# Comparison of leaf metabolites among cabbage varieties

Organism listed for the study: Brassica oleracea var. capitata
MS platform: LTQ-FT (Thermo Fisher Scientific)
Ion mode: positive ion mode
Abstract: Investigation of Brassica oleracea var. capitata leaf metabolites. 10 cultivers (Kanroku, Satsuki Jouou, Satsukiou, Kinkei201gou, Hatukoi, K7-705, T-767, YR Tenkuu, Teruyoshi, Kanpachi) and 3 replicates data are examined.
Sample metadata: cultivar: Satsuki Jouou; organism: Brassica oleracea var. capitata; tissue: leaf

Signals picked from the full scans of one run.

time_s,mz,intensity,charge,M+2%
802,294.263,1.3e4,-,-
802,811.903,8.4e3,-,-
804,326.142,2.6e4,-,-
804,381.035,1.6e4,-,-
804,380.038,8.8e3,-,-
804,379.029,6.9e3,-,-
806,173.128,1.0e4,-,-
806,377.046,6.6e3,-,-
808,469.353,4.8e4,-,-
808,1140.653,1.3e4,-,-
808,195.087,8.2e3,-,-
809,236.184,4.1e4,-,-
812,294.264,1.4e4,-,-
814,508.148,4.1e4,-,-
814,382.029,1.0e4,-,-
814,495.114,8.4e3,-,-
814,812.417,7.8e3,-,-
816,470.357,2.8e4,-,-
816,274.006,1.1e4,-,-
818,540.612,4.9e4,-,-
818,224.011,7.3e3,-,-
820,308.269,7.1e3,-,-
822,360.132,2.8e4,-,-
822,382.029,1.0e4,-,-
822,834.406,9.1e3,-,-
822,726.359,9.0e3,-,-
822,173.128,8.5e3,-,-
823,551.351,2.5e4,2,-
823,644.265,2.3e4,-,-
823,324.206,1.2e4,-,-
826,540.946,3.8e4,-,-
826,1139.651,1.6e4,-,-
829,236.184,3.1e4,-,-
831,470.357,2.0e4,-,-
831,294.263,9.8e3,-,-
831,810.453,7.5e3,-,-
833,328.160,3.4e4,-,-
833,324.207,1.1e4,-,-
833,308.000,1.1e4,-,-
833,540.604,9.9e3,-,-
833,469.347,8.5e3,-,-
835,508.148,3.1e4,-,-
835,1118.764,6.7e3,-,-
837,328.088,2.7e4,-,-
837,249.206,1.9e4,-,-
837,391.284,9.8e3,-,-
840,268.061,9.2e3,-,-
842,541.281,1.5e4,-,-
842,224.185,1.4e4,-,-
842,1118.644,1.2e4,-,-
846,378.039,2.7e4,-,-
846,1146.753,2.6e4,-,-
846,381.035,1.9e4,-,-
848,442.097,2.2e4,-,-
848,320.133,1.1e4,-,-
850,328.088,4.7e4,-,-
850,310.077,3.3e4,-,-
850,542.085,9.3e3,-,-
850,657.265,8.0e3,-,-
853,1147.756,2.1e4,-,-
855,266.232,4.2e4,1,-
855,198.185,1.3e4,-,-
855,1125.683,1.1e4,-,-
857,337.160,1.8e4,-,-
857,541.281,1.2e4,-,-
857,207.159,6.6e3,-,-
859,482.087,1.8e4,-,-
859,811.902,8.2e3,-,-
861,385.105,1.7e4,-,-
861,818.412,1.5e4,-,-
861,474.105,1.2e4,-,-
863,236.184,3.9e4,-,-
863,274.006,9.2e3,-,-
866,337.160,3.0e4,-,-
866,191.121,1.5e4,-,-
866,163.089,1.0e4,-,-
868,224.185,1.7e4,-,-
870,191.121,2.5e4,-,-
870,380.022,1.2e4,-,-
870,499.116,1.1e4,-,-
872,810.452,6.8e3,-,-
873,380.236,1.4e4,-,-
873,482.074,1.2e4,-,-
873,223.582,1.1e4,-,-
875,381.035,2.1e4,-,-
875,385.096,8.9e3,-,-
876,647.168,1.9e4,-,-
876,610.274,1.8e4,-,-
876,485.212,1.1e4,-,-
879,311.140,5.2e4,-,-
879,795.221,4.5e4,-,-
879,311.136,3.3e4,-,-
879,810.436,1.6e4,-,-
879,607.264,1.2e4,-,-
879,198.185,1.1e4,-,-
881,1266.772,4.9e4,1,-
881,1495.742,2.6e4,-,-
881,795.205,1.2e4,-,-
882,377.041,5.8e4,-,-
882,266.232,2.8e4,-,-
882,630.116,1.5e4,-,-
882,380.038,9.4e3,-,-
884,308.000,1.2e4,-,-
887,429.132,4.9e4,-,-
887,471.097,2.4e4,-,-
887,223.580,9.6e3,-,-
888,471.089,3.5e4,-,-
888,499.116,3.2e4,-,-
888,385.096,1.9e4,-,-
888,560.009,1.5e4,-,-
890,559.001,1.1e4,-,-
893,1102.619,8.0e3,-,-
895,381.035,1.7e4,-,-
895,198.185,1.2e4,-,-
897,469.347,7.2e3,-,-
897,223.582,7.0e3,-,-
900,236.184,4.6e4,-,-
900,426.099,1.5e4,-,-
900,294.264,1.3e4,-,-
902,379.038,5.1e4,-,-
902,811.401,2.2e4,-,-
902,1121.730,1.2e4,-,-
902,610.305,6.8e3,-,-
904,442.207,5.2e4,1,-
904,470.356,2.0e4,-,-
904,195.087,1.1e4,-,-
906,346.095,3.1e4,-,-
906,249.206,1.7e4,-,-
906,224.185,1.6e4,-,-
906,198.185,1.3e4,-,-
906,324.207,1.2e4,-,-
906,223.576,8.5e3,-,-
907,356.073,2.0e4,-,-
907,625.275,1.7e4,-,-
907,220.117,1.4e4,-,-
907,220.114,1.1e4,-,-
909,818.914,1.7e4,-,-
909,811.902,9.1e3,-,-
909,223.578,9.0e3,-,-
910,1119.649,9.2e3,-,-
913,812.418,1.3e4,-,-
913,195.087,1.0e4,-,-
913,274.006,9.5e3,-,-
913,236.179,7.5e3,-,-
915,377.041,5.8e4,-,-
915,391.284,1.5e4,-,-
915,199.987,1.4e4,-,-
915,318.154,9.4e3,-,-
916,381.035,1.6e4,-,-
918,551.351,2.1e4,-,-
922,381.035,2.2e4,-,-
922,1125.683,1.0e4,-,-
924,503.186,4.4e4,-,-
924,346.095,2.1e4,-,-
924,380.039,1.2e4,-,-
924,198.185,1.0e4,-,-
924,810.453,7.6e3,-,-
926,472.211,1.8e4,-,-
926,382.029,1.4e4,-,-
928,551.852,1.4e4,-,-
930,818.396,7.3e3,-,-
932,541.280,1.7e4,-,-
934,224.185,1.3e4,-,-
936,199.108,8.0e3,-,-
938,294.264,1.6e4,-,-
938,611.277,7.4e3,-,-
941,426.099,2.4e4,-,-
941,249.206,1.7e4,-,-
941,819.415,7.4e3,-,-
943,516.243,3.2e4,-,-
943,612.208,1.9e4,-,-
943,391.283,8.9e3,-,-
944,551.351,2.7e4,-,-
944,470.356,2.1e4,-,-
946,1104.704,8.4e3,-,-
948,309.997,1.0e4,-,-
948,142.097,7.6e3,-,-
948,1118.765,7.2e3,-,-
950,1147.756,1.9e4,-,-
952,810.938,1.3e4,-,-
952,610.211,1.1e4,-,-
952,810.954,7.4e3,-,-
955,382.029,1.8e4,-,-
955,392.146,1.4e4,-,-
955,753.065,7.5e3,-,-
957,256.175,2.5e4,-,-
959,611.287,3.5e4,-,-
959,1146.752,3.4e4,-,-
959,249.206,1.7e4,-,-
959,391.284,1.0e4,-,-
961,469.347,7.1e3,-,-
963,198.185,1.2e4,-,-
965,378.039,3.4e4,-,-
965,224.185,1.5e4,-,-
965,392.138,9.5e3,-,-
968,392.148,5.4e4,-,-
968,818.412,2.2e4,-,-
968,1119.647,8.8e3,-,-
970,309.997,1.0e4,-,-
970,612.289,8.0e3,-,-
